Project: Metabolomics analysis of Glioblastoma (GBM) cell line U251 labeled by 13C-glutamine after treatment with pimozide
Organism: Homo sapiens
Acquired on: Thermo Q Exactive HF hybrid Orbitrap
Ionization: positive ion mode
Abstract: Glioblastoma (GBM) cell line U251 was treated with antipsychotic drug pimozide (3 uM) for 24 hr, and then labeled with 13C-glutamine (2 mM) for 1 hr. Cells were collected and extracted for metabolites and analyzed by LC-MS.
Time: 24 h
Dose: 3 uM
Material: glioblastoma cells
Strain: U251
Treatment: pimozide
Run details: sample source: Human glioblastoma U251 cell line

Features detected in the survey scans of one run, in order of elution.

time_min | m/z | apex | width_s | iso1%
20.96 | 363.171 | 4.0e5 | 2 | 23
20.96 | 385.153 | 2.1e5 | 2 | 24
20.97 | 600.467 | 1.1e6 | 2 | 34
20.98 | 463.130 | 4.3e5 | 2 | 46
20.98 | 480.156 | 4.1e5 | 2 | 45
20.98 | 485.112 | 2.9e5 | 2 | 43
20.99 | 311.255 | 1.9e5 | 11 | -
21.03 | 292.284 | 7.8e5 | 3 | 19
21.03 | 275.257 | 7.5e5 | 3 | 18
21.04 | 341.265 | 6.6e5 | 2 | 19
21.04 | 363.309 | 3.9e5 | 2 | 21
21.09 | 242.247 | 4.7e5 | 3 | 18
21.11 | 402.320 | 1.8e5 | 2 | 25
21.15 | 654.330 | 2.3e5 | 2 | 37
21.16 | 311.164 | 1.5e5 | 2 | 20
21.17 | 333.299 | 3.0e5 | 6 | 21
21.17 | 350.325 | 3.7e5 | 6 | 24
21.18 | 333.275 | 1.7e5 | 3 | 21
21.19 | 311.294 | 3.0e5 | 4 | 24
21.31 | 306.299 | 2.6e5 | 7 | 19
21.31 | 311.255 | 5.0e5 | 7 | 19
21.31 | 107.070 | 1.5e5 | 5 | -
21.31 | 289.273 | 3.5e5 | 6 | 20
21.41 | 496.384 | 1.9e5 | 3 | -
21.44 | 452.357 | 2.6e5 | 2 | 29
21.48 | 408.331 | 3.1e5 | 2 | 25
21.48 | 420.331 | 7.7e5 | 3 | 25
21.48 | 425.287 | 2.9e5 | 3 | 24
21.52 | 364.305 | 3.3e5 | 3 | -
21.55 | 432.279 | 3.1e5 | 152 | 21
21.55 | 550.629 | 2.4e5 | 73 | -
21.55 | 390.348 | 2.1e5 | 5 | 10
21.56 | 763.601 | 7.6e5 | 4 | 46
21.56 | 409.270 | 3.0e5 | 6 | 25
21.56 | 92.037 | 2.4e5 | 3 | -
21.56 | 476.306 | 2.3e5 | 122 | -
21.56 | 259.190 | 1.8e5 | 4 | 8
21.56 | 95.517 | 2.0e5 | 5 | -
21.57 | 256.263 | 1.5e5 | 5 | 20
21.57 | 344.226 | 3.7e5 | 147 | -
21.57 | 300.201 | 2.6e5 | 157 | -
21.58 | 74.096 | 3.3e5 | 46 | -
21.60 | 270.279 | 3.9e5 | 4 | 21
21.70 | 371.100 | 1.9e5 | 3 | 32
21.71 | 554.174 | 8.5e5 | 3 | 48
21.73 | 521.383 | 1.6e5 | 2 | 56
21.74 | 226.180 | 3.6e5 | 3 | 14
21.74 | 228.195 | 2.1e5 | 4 | 14
21.75 | 461.328 | 2.1e5 | 6 | -
21.75 | 408.307 | 1.9e5 | 4 | 21
21.76 | 499.371 | 2.0e5 | 3 | -
21.77 | 477.859 | 1.6e5 | 3 | -
21.78 | 477.357 | 3.1e5 | 3 | -
21.78 | 537.535 | 1.9e5 | 29 | 40
21.81 | 455.345 | 2.9e5 | 3 | 50
21.82 | 433.331 | 1.5e5 | 3 | 35
21.88 | 228.195 | 3.2e5 | 3 | 15
21.88 | 226.180 | 2.6e5 | 4 | -
21.89 | 408.307 | 1.7e5 | 3 | 25
21.89 | 244.190 | 2.1e5 | 3 | -
21.93 | 536.165 | 4.2e5 | 18 | 51
21.93 | 628.497 | 2.2e5 | 3 | 33
21.95 | 584.472 | 2.4e5 | 3 | 35
21.96 | 172.133 | 1.6e5 | 247 | -
21.96 | 284.294 | 1.9e5 | 5 | -
21.97 | 540.447 | 2.9e5 | 3 | 36
21.97 | 329.156 | 1.8e5 | 26 | -
21.99 | 452.394 | 3.5e5 | 3 | 28
21.99 | 496.420 | 3.2e5 | 3 | 28
21.99 | 408.367 | 3.1e5 | 3 | 26
21.99 | 610.181 | 2.1e5 | 42 | -
21.99 | 345.151 | 1.8e5 | 21 | -
21.99 | 538.164 | 1.5e5 | 18 | -
22.00 | 364.341 | 2.9e5 | 3 | -
22.04 | 384.346 | 2.1e5 | 5 | -
22.04 | 406.328 | 1.6e5 | 6 | 25
22.08 | 338.341 | 2.4e5 | 4 | -
22.12 | 420.884 | 1.2e6 | 0 | -
22.12 | 138.091 | 1.1e6 | 1 | -
22.12 | 162.907 | 1.1e6 | 1 | -
22.12 | 230.938 | 9.2e5 | 1 | -
22.12 | 284.910 | 8.4e5 | 1 | -
22.12 | 243.941 | 8.0e5 | 1 | -
22.12 | 120.102 | 5.4e5 | 1 | -
22.12 | 88.112 | 4.9e5 | 3 | -
22.12 | 326.876 | 4.6e5 | 1 | 15
22.12 | 286.906 | 3.2e5 | 0 | -
22.12 | 165.113 | 3.1e5 | 1 | -
22.12 | 192.138 | 2.9e5 | 1 | -
22.12 | 86.096 | 2.7e5 | 1 | -
22.12 | 379.916 | 2.5e5 | 1 | -
22.12 | 96.044 | 1.9e5 | 1 | -
22.12 | 152.107 | 1.8e5 | 1 | -
22.12 | 349.182 | 1.7e5 | 1 | -
22.12 | 128.107 | 1.6e5 | 1 | -
22.12 | 155.154 | 1.5e5 | 1 | -
22.12 | 230.894 | 1.5e5 | 1 | -
22.12 | 320.188 | 1.2e6 | 1 | 20
22.12 | 444.928 | 1.1e6 | 1 | -
22.12 | 213.146 | 1.1e6 | 1 | -
22.12 | 308.954 | 1.0e6 | 1 | -
22.12 | 261.130 | 1.0e6 | 1 | -
22.12 | 202.180 | 8.9e5 | 1 | -
22.12 | 154.122 | 7.8e5 | 1 | -
22.12 | 113.071 | 7.6e5 | 1 | -
22.12 | 249.914 | 7.4e5 | 1 | -
22.12 | 265.111 | 7.1e5 | 1 | -
22.12 | 222.112 | 6.7e5 | 1 | -
22.12 | 512.917 | 6.5e5 | 1 | -
22.12 | 317.901 | 6.4e5 | 1 | -
22.12 | 566.887 | 6.3e5 | 1 | -
22.12 | 147.053 | 5.9e5 | 1 | -
22.12 | 131.961 | 5.7e5 | 1 | -
22.12 | 252.876 | 4.9e5 | 1 | -
22.12 | 277.909 | 4.8e5 | 1 | -
22.12 | 139.050 | 4.8e5 | 1 | -
22.12 | 110.096 | 4.7e5 | 1 | -
22.12 | 121.039 | 4.7e5 | 1 | -
22.12 | 320.863 | 4.7e5 | 1 | -
22.12 | 187.144 | 4.4e5 | 1 | -
22.12 | 123.091 | 4.4e5 | 1 | -
22.12 | 331.917 | 4.1e5 | 1 | -
22.12 | 174.149 | 3.7e5 | 1 | -
22.12 | 138.127 | 3.7e5 | 1 | -
22.12 | 242.925 | 3.5e5 | 1 | -
22.12 | 83.060 | 3.3e5 | 1 | -
22.12 | 305.156 | 3.2e5 | 1 | -
22.12 | 184.169 | 3.2e5 | 1 | -
22.12 | 60.081 | 3.1e5 | 1 | -
22.12 | 87.055 | 3.1e5 | 1 | -
22.12 | 151.096 | 2.7e5 | 5 | -
22.12 | 250.093 | 2.6e5 | 1 | -
22.12 | 170.117 | 2.6e5 | 1 | -
22.12 | 132.102 | 2.5e5 | 1 | -
22.12 | 291.925 | 2.4e5 | 1 | -
22.12 | 127.123 | 2.4e5 | 1 | -
22.12 | 215.125 | 2.0e5 | 1 | -
22.12 | 312.877 | 2.0e5 | 1 | -
22.12 | 152.070 | 2.0e5 | 1 | -
22.12 | 254.982 | 2.0e5 | 1 | -
22.12 | 208.133 | 1.9e5 | 1 | -
22.12 | 168.138 | 1.8e5 | 1 | -
22.12 | 142.122 | 1.8e5 | 1 | -
22.12 | 374.880 | 1.1e6 | 1 | -
22.12 | 308.889 | 9.2e5 | 1 | -
22.12 | 456.884 | 8.6e5 | 1 | -
22.12 | 334.926 | 8.3e5 | 1 | -
22.12 | 160.598 | 8.0e5 | 1 | 18
22.12 | 100.112 | 6.2e5 | 1 | -
22.12 | 442.869 | 6.2e5 | 1 | -
22.12 | 402.912 | 5.3e5 | 1 | -
22.12 | 390.893 | 5.1e5 | 1 | -
22.12 | 88.050 | 4.2e5 | 1 | -
22.12 | 470.900 | 4.2e5 | 1 | -
22.12 | 376.877 | 4.1e5 | 1 | -
22.12 | 310.881 | 3.7e5 | 0 | -
22.12 | 161.596 | 3.4e5 | 1 | -
22.12 | 296.865 | 3.3e5 | 1 | -
22.12 | 132.076 | 3.3e5 | 1 | -
22.12 | 224.989 | 2.9e5 | 3 | -
22.12 | 145.979 | 2.8e5 | 2 | -
22.12 | 298.861 | 2.6e5 | 1 | -
22.12 | 336.921 | 2.5e5 | 1 | -
22.12 | 157.169 | 2.3e5 | 1 | -
22.12 | 133.960 | 2.3e5 | 1 | -
22.12 | 303.897 | 2.1e5 | 1 | -
22.12 | 256.175 | 2.1e5 | 1 | -
22.12 | 254.918 | 1.2e6 | 1 | -
22.12 | 322.904 | 8.7e5 | 1 | -
22.12 | 225.962 | 7.9e5 | 1 | -
22.12 | 268.933 | 6.6e5 | 1 | -
22.12 | 183.993 | 6.5e5 | 1 | -
22.12 | 211.946 | 5.9e5 | 1 | -
22.12 | 240.902 | 5.8e5 | 1 | -
22.12 | 72.081 | 4.7e5 | 1 | -
22.12 | 200.972 | 4.3e5 | 6 | 20
22.12 | 213.941 | 3.4e5 | 1 | -
22.12 | 280.954 | 2.5e5 | 1 | -
22.12 | 147.952 | 2.1e5 | 2 | -
22.12 | 126.960 | 1.9e5 | 1 | -
22.13 | 126.967 | 9.4e5 | 1 | -
22.13 | 400.852 | 7.1e5 | 1 | -
22.13 | 114.956 | 6.2e5 | 1 | -
22.13 | 182.961 | 5.3e5 | 2 | -
22.13 | 133.930 | 5.1e5 | 3 | -
22.13 | 402.848 | 4.6e5 | 1 | -
22.13 | 346.880 | 4.0e5 | 1 | -
22.13 | 414.868 | 3.8e5 | 1 | -
22.13 | 89.107 | 3.7e5 | 1 | -
22.13 | 416.864 | 3.7e5 | 1 | -
22.13 | 239.148 | 3.7e5 | 3 | -
22.13 | 102.954 | 3.5e5 | 1 | -
22.13 | 350.875 | 3.3e5 | 1 | -
22.13 | 364.891 | 3.3e5 | 1 | -
22.13 | 146.165 | 3.3e5 | 1 | -
22.13 | 386.837 | 3.1e5 | 1 | -
22.13 | 348.876 | 3.1e5 | 1 | -
22.13 | 332.865 | 2.8e5 | 1 | -
22.13 | 120.965 | 2.6e5 | 1 | -
22.13 | 131.533 | 2.6e5 | 1 | -
22.13 | 352.871 | 2.5e5 | 1 | -
22.13 | 109.019 | 1.2e6 | 1 | -
22.13 | 112.520 | 1.2e6 | 1 | -
22.13 | 91.505 | 1.1e6 | 1 | -
22.13 | 145.954 | 1.1e6 | 1 | -
22.13 | 142.991 | 1.1e6 | 1 | -
22.13 | 346.931 | 1.1e6 | 1 | -
22.13 | 307.900 | 1.1e6 | 1 | -
22.13 | 84.081 | 1.1e6 | 3 | -
22.13 | 174.957 | 9.9e5 | 2 | -
22.13 | 121.023 | 9.8e5 | 1 | -
22.13 | 319.920 | 9.3e5 | 1 | -
22.13 | 125.972 | 9.1e5 | 1 | -
22.13 | 323.914 | 8.9e5 | 1 | -
22.13 | 188.978 | 8.6e5 | 1 | -
22.13 | 140.975 | 8.5e5 | 1 | -
22.13 | 321.915 | 8.3e5 | 1 | -
22.13 | 102.508 | 7.8e5 | 1 | -
22.13 | 373.891 | 7.2e5 | 1 | -
22.13 | 348.925 | 6.9e5 | 1 | -
22.13 | 196.004 | 6.6e5 | 1 | -
22.13 | 325.910 | 6.2e5 | 1 | -
22.13 | 176.953 | 6.2e5 | 2 | -
22.13 | 387.908 | 6.1e5 | 1 | -
22.13 | 309.898 | 5.9e5 | 1 | -
22.13 | 360.946 | 5.6e5 | 1 | -
22.13 | 92.037 | 5.4e5 | 1 | -
22.13 | 291.889 | 5.3e5 | 1 | -
22.13 | 337.930 | 5.2e5 | 1 | -
22.13 | 114.016 | 5.0e5 | 1 | -
22.13 | 82.537 | 4.9e5 | 1 | -
22.13 | 375.887 | 4.8e5 | 1 | -
22.13 | 185.997 | 4.8e5 | 1 | -
22.13 | 106.520 | 4.7e5 | 1 | -
22.13 | 293.884 | 4.6e5 | 1 | -
22.13 | 125.986 | 4.5e5 | 1 | -
22.13 | 110.016 | 4.4e5 | 1 | -
22.13 | 90.526 | 4.3e5 | 1 | -
22.13 | 127.967 | 4.0e5 | 1 | -
22.13 | 389.903 | 3.6e5 | 1 | -
22.13 | 153.993 | 3.5e5 | 1 | -
22.13 | 179.978 | 3.4e5 | 1 | -
22.13 | 96.972 | 2.9e5 | 1 | -
22.13 | 72.370 | 2.8e5 | 1 | -
22.13 | 69.994 | 2.7e5 | 1 | -
22.13 | 354.931 | 2.6e5 | 1 | -
22.13 | 169.984 | 2.3e5 | 1 | -
22.13 | 336.905 | 2.3e5 | 0 | -
22.13 | 343.922 | 2.3e5 | 1 | -
22.13 | 178.949 | 2.1e5 | 1 | -
22.13 | 441.296 | 2.0e5 | 1 | -
22.13 | 89.002 | 1.2e6 | 1 | -
22.13 | 112.967 | 1.1e6 | 1 | -
22.13 | 154.977 | 1.0e6 | 1 | -
22.13 | 181.988 | 9.1e5 | 1 | -
22.13 | 98.007 | 7.8e5 | 1 | -
22.13 | 119.957 | 6.8e5 | 1 | -
22.13 | 332.915 | 6.3e5 | 1 | -
22.13 | 79.997 | 5.4e5 | 1 | -
22.13 | 124.964 | 5.3e5 | 1 | -
22.13 | 311.895 | 4.7e5 | 1 | -
22.13 | 334.909 | 4.3e5 | 1 | -
22.13 | 79.018 | 3.9e5 | 1 | -
22.13 | 339.926 | 3.4e5 | 1 | -
22.13 | 190.978 | 2.8e5 | 1 | -
22.13 | 117.523 | 2.7e5 | 1 | -
22.13 | 315.928 | 2.6e5 | 1 | -
22.13 | 146.019 | 2.6e5 | 2 | -
22.13 | 333.936 | 2.3e5 | 1 | -
22.13 | 98.515 | 1.6e5 | 1 | -
22.13 | 163.990 | 1.5e5 | 3 | -
22.13 | 140.961 | 1.1e6 | 1 | -
22.13 | 163.965 | 4.6e5 | 1 | -
22.13 | 128.963 | 3.1e5 | 1 | -
22.13 | 84.945 | 2.1e5 | 1 | -
22.13 | 72.371 | 2.0e5 | 1 | -
22.13 | 524.297 | 1.9e5 | 2 | -
22.13 | 86.505 | 1.9e5 | 1 | -
22.14 | 154.967 | 4.4e5 | 5 | -
22.14 | 303.904 | 1.6e5 | 2 | -
22.14 | 89.071 | 1.9e5 | 2 | -
22.15 | 89.507 | 1.5e5 | 2 | -
22.15 | 195.993 | 5.1e5 | 6 | -
22.15 | 87.004 | 1.6e5 | 2 | -
22.15 | 126.972 | 1.8e5 | 16 | -
22.17 | 168.982 | 1.5e5 | 39 | -
22.20 | 131.930 | 2.7e5 | 6 | -
22.22 | 172.956 | 4.0e5 | 8 | -
22.23 | 74.096 | 2.7e5 | 5 | -
22.25 | 84.081 | 3.2e5 | 3 | -
22.38 | 84.081 | 3.0e5 | 14 | -
22.44 | 146.980 | 1.1e6 | 43 | 5
22.46 | 103.955 | 4.0e5 | 43 | -
22.47 | 121.966 | 3.0e5 | 49 | -
22.47 | 74.096 | 3.4e5 | 13 | 4
22.47 | 69.045 | 3.3e5 | 26 | -
22.47 | 371.315 | 1.7e5 | 1 | -
22.58 | 74.096 | 2.7e5 | 14 | -
22.58 | 89.507 | 1.7e5 | 23 | -
22.60 | 105.954 | 1.8e5 | 42 | -
22.61 | 173.961 | 1.8e5 | 43 | -
22.61 | 97.514 | 3.1e5 | 36 | -
22.65 | 132.958 | 3.9e5 | 43 | -
22.65 | 110.020 | 1.0e6 | 12 | -
22.65 | 195.005 | 3.6e5 | 42 | -
22.65 | 332.922 | 2.0e5 | 37 | -
22.65 | 315.919 | 1.5e5 | 28 | -
22.66 | 97.969 | 8.9e5 | 48 | -
22.66 | 154.990 | 4.1e5 | 23 | -
22.66 | 301.904 | 3.0e5 | 33 | -
22.66 | 111.984 | 2.8e5 | 44 | -
22.71 | 318.906 | 1.7e5 | 41 | -
22.71 | 191.971 | 3.1e5 | 49 | 5
22.71 | 172.977 | 7.7e5 | 50 | -
22.71 | 99.014 | 3.1e5 | 34 | -
22.71 | 139.963 | 2.4e5 | 59 | -
22.71 | 111.968 | 2.1e5 | 51 | -
22.71 | 114.947 | 1.8e5 | 47 | -
22.72 | 153.979 | 7.3e5 | 46 | -
22.72 | 171.989 | 2.7e5 | 53 | -
22.72 | 319.914 | 1.5e5 | 38 | -
22.72 | 158.961 | 1.8e5 | 52 | -
22.73 | 174.988 | 2.0e5 | 54 | -
22.73 | 190.987 | 1.8e5 | 52 | -
22.74 | 287.888 | 2.5e5 | 41 | -
22.75 | 305.899 | 1.7e5 | 41 | -
22.78 | 138.995 | 3.3e5 | 4 | -
22.78 | 180.989 | 2.4e5 | 48 | -
22.78 | 183.988 | 2.3e5 | 49 | -
22.83 | 87.004 | 2.1e5 | 8 | -
22.83 | 131.974 | 3.4e5 | 66 | -
22.84 | 72.937 | 1.7e5 | 48 | -
22.87 | 69.045 | 2.9e5 | 10 | -
22.98 | 69.045 | 2.9e5 | 4 | -
23.05 | 69.045 | 3.1e5 | 7 | -
23.09 | 74.096 | 2.4e5 | 8 | -
23.21 | 74.096 | 2.5e5 | 4 | -
23.23 | 74.096 | 2.3e5 | 3 | -
23.27 | 74.096 | 2.4e5 | 5 | -
23.33 | 69.045 | 3.3e5 | 15 | -
23.46 | 61.028 | 5.1e5 | 11 | -
23.52 | 74.096 | 2.4e5 | 11 | -
23.54 | 74.096 | 2.4e5 | 3 | -
23.99 | 61.028 | 5.4e5 | 14 | -
23.99 | 84.081 | 3.4e5 | 8 | 8
24.32 | 61.040 | 1.8e5 | 1 | -
24.38 | 84.081 | 2.6e5 | 26 | -
24.48 | 61.040 | 2.0e5 | 1 | -
24.50 | 84.081 | 2.7e5 | 10 | -
24.78 | 84.081 | 2.7e5 | 10 | -
24.82 | 84.081 | 2.5e5 | 3 | -
24.89 | 84.081 | 2.6e5 | 3 | -
24.96 | 61.040 | 2.1e5 | 1 | -
